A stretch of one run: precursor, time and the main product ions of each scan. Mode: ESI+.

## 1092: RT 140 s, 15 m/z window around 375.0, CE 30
peakList = [(51.9408, 57), (55.9351, 30), (61.0116, 14), (70.0657, 19), (72.0813, 16), (72.9377, 28), (90.9480, 23), (103.0389, 21), (180.8874, 24), (208.8824, 41), (215.9023, 17), (224.9281, 13), (226.8934, 100), (236.8773, 32), (254.8882, 65), (264.8725, 34), (268.9042, 22), (281.9155, 16), (282.8834, 42), (296.8582, 28), (308.8079, 28), (314.8165, 22), (314.8651, 43), (318.7904, 21), (326.8158, 23), (326.9118, 16), (333.8127, 13), (336.8008, 72), (352.8472, 81), (354.8135, 19), (355.1547, 17), (355.8665, 19), (355.9110, 14), (362.8705, 24), (370.8519, 14), (374.8279, 16)]

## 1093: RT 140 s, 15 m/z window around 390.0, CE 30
peakList = [(51.9407, 36), (55.9352, 27), (71.0862, 17), (72.0814, 14), (72.9378, 20), (84.0811, 20), (84.9602, 18), (86.0969, 13), (90.9481, 23), (91.0547, 18), (149.0231, 100), (150.9510, 13), (152.9669, 15), (178.9465, 16), (180.8879, 14), (196.9565, 27), (202.9117, 14), (208.8827, 31), (219.8753, 14), (226.8943, 53), (236.8791, 16), (254.8889, 16), (258.9005, 17), (264.8721, 13), (287.8305, 14), (297.8164, 15), (308.8074, 35), (336.8016, 68), (336.8398, 19), (351.8446, 13), (354.8127, 15), (358.8371, 15), (373.8253, 14), (374.8333, 38), (381.8000, 25), (383.8019, 18)]

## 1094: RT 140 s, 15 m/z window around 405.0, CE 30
peakList = [(51.9407, 57), (70.0659, 21), (72.9379, 18), (84.0811, 22), (86.0967, 17), (178.9465, 25), (180.8877, 26), (198.8981, 18), (208.8829, 57), (219.8744, 19), (226.8930, 100), (236.8797, 23), (254.8881, 30), (264.8727, 37), (268.8601, 18), (280.8122, 25), (282.8844, 48), (287.8321, 30), (296.8071, 18), (297.8146, 21), (298.8219, 28), (302.8192, 18), (308.8075, 44), (314.8185, 28), (314.8665, 20), (318.7948, 17), (324.8743, 25), (326.8194, 30), (336.8018, 91), (337.8025, 26), (348.8051, 17), (352.8497, 24), (354.8118, 27), (382.8070, 19), (384.8209, 17), (390.3117, 24)]

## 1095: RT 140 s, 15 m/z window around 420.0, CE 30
peakList = [(51.9407, 36), (52.4175, 6), (53.6109, 6), (55.9350, 16), (56.3906, 6), (57.0706, 48), (61.0113, 12), (61.9517, 7), (67.0344, 9), (70.0659, 11), (71.0862, 88), (72.9378, 13), (77.2562, 7), (82.4092, 7), (82.4149, 7), (84.0812, 12), (85.1016, 54), (102.7032, 8), (127.1480, 24), (132.9577, 8), (149.0231, 100), (197.8899, 9), (208.8828, 14), (209.9844, 16), (218.8685, 9), (226.8928, 25), (227.9948, 10), (242.6231, 10), (269.9876, 17), (281.9134, 27), (327.9195, 23), (336.8040, 14), (355.9138, 32), (397.8861, 11), (402.8341, 13)]

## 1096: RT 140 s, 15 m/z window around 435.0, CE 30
peakList = [(51.9408, 100), (55.9350, 53), (57.9354, 27), (66.1576, 25), (66.3334, 26), (70.0657, 64), (72.9376, 45), (81.0572, 34), (83.1232, 31), (84.0810, 40), (95.2453, 29), (120.0808, 31), (226.8936, 37), (281.9122, 44), (314.8165, 47), (318.9113, 37), (326.8166, 43), (334.8084, 40), (336.8011, 95), (354.8147, 46), (403.2897, 34), (422.6382, 36), (424.7942, 42)]

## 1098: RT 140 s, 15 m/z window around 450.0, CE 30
peakList = [(51.9407, 13), (55.9351, 6), (57.0706, 8), (70.0658, 12), (85.1018, 7), (98.0602, 15), (105.6469, 6), (149.0233, 23), (154.0498, 10), (154.0857, 5), (167.0325, 6), (180.8884, 6), (208.8829, 6), (226.8932, 9), (267.0646, 9), (280.4258, 6), (297.8174, 8), (298.8227, 7), (299.0621, 8), (300.9522, 6), (308.8069, 8), (314.8180, 7), (321.0759, 10), (336.8019, 16), (354.8116, 8), (382.8024, 8), (405.4720, 6), (410.1238, 8), (422.7931, 9), (424.7769, 21), (428.1339, 100), (429.1382, 31), (442.7989, 6), (444.8086, 10), (445.1598, 78), (446.1568, 10)]

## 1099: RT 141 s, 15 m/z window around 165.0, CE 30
peakList = [(55.9351, 18), (56.9429, 43), (61.0113, 22), (72.0814, 10), (72.9377, 79), (74.9533, 8), (84.9601, 79), (88.9688, 8), (90.9481, 100), (102.9481, 13), (102.9705, 21), (104.9635, 60), (105.9349, 10), (108.9584, 37), (116.9657, 15), (118.9426, 11), (120.9806, 10), (122.9739, 54), (123.9453, 19), (130.9808, 20), (132.9582, 61), (134.9561, 10), (134.9733, 17), (136.9529, 23), (139.0348, 9), (141.0151, 8), (144.9972, 9), (148.9895, 13), (150.9509, 13), (150.9687, 53), (152.9665, 10), (155.0301, 14), (157.0103, 49), (158.9534, 8), (158.9901, 18), (159.0133, 19)]

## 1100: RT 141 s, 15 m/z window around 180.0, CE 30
peakList = [(51.9407, 5), (55.9351, 6), (56.9429, 9), (61.0113, 28), (70.9584, 4), (71.9299, 6), (72.9377, 25), (79.0217, 41), (89.9402, 10), (90.9481, 25), (102.9482, 6), (107.9506, 9), (108.9583, 8), (118.9426, 7), (120.9405, 5), (125.9609, 12), (132.9588, 12), (134.9559, 60), (136.9525, 10), (138.9508, 4), (148.9555, 6), (150.9509, 100), (152.9664, 61), (158.9898, 5), (159.0127, 4), (163.9766, 5), (168.9613, 50), (173.0054, 12), (177.9561, 6), (178.9451, 4)]

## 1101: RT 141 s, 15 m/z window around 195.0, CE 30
peakList = [(51.9407, 34), (55.9351, 54), (56.9429, 22), (61.0114, 38), (67.9356, 22), (72.9377, 72), (74.0971, 25), (79.0218, 26), (84.9600, 36), (89.0601, 42), (90.9481, 74), (118.9431, 22), (132.9583, 49), (134.9560, 59), (135.0440, 44), (136.9527, 34), (150.9508, 100), (150.9686, 27), (152.9664, 70), (157.0101, 32), (166.9953, 30), (168.9613, 47), (168.9744, 37), (173.0057, 39), (174.9850, 34), (177.9561, 36), (178.9459, 27), (179.0270, 75), (184.9693, 42), (185.0053, 50), (186.9360, 33), (187.0215, 30), (189.0002, 35), (191.9733, 50), (194.1173, 52), (194.9902, 21)]

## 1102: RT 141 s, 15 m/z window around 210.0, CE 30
peakList = [(51.9407, 14), (55.9351, 10), (61.0113, 12), (72.9377, 21), (79.0217, 5), (90.9481, 20), (99.0443, 9), (108.9585, 6), (116.9635, 6), (132.9583, 8), (134.9561, 13), (134.9734, 7), (141.0005, 6), (150.9510, 25), (151.0309, 7), (152.9665, 12), (157.0104, 10), (160.9167, 5), (168.9613, 10), (178.9455, 10), (178.9998, 10), (182.0388, 5), (186.9505, 8), (186.9669, 6), (189.0005, 5), (191.9739, 12), (194.9437, 8), (196.9322, 42), (196.9562, 11), (198.0338, 20), (198.9850, 5), (202.9635, 20), (203.0161, 13), (207.9893, 6), (208.8833, 7), (209.9845, 100)]

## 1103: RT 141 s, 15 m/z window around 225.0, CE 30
peakList = [(72.9377, 6), (84.9602, 17), (90.9481, 4), (93.0702, 5), (191.9739, 13), (192.9104, 10), (196.9323, 17), (207.9894, 6), (208.8829, 6), (209.9846, 100), (210.9207, 7), (210.9874, 10), (224.1279, 10), (224.9270, 56)]

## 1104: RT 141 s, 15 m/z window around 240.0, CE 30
peakList = [(72.9377, 5), (180.8877, 12), (197.8903, 6), (198.8985, 4), (208.8826, 27), (209.9844, 6), (215.9012, 9), (224.8979, 13), (224.9268, 11), (226.8933, 100), (236.8775, 8)]

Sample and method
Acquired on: Thermo Q Exactive Orbitrap
Material: small molecule standard mixes
Method: positive ion mode, C18 reversed phase
Run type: standard
Sample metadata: pulldowngroup: standards; sample source: standards (STD); chromatography: Reversed phase; Thermo Hypersil GOLD aQ C18 (100 x 2.1mm,1.9um)
Title: The native small molecule interaction landscape of transcription factors and essential enzymes in E. coli
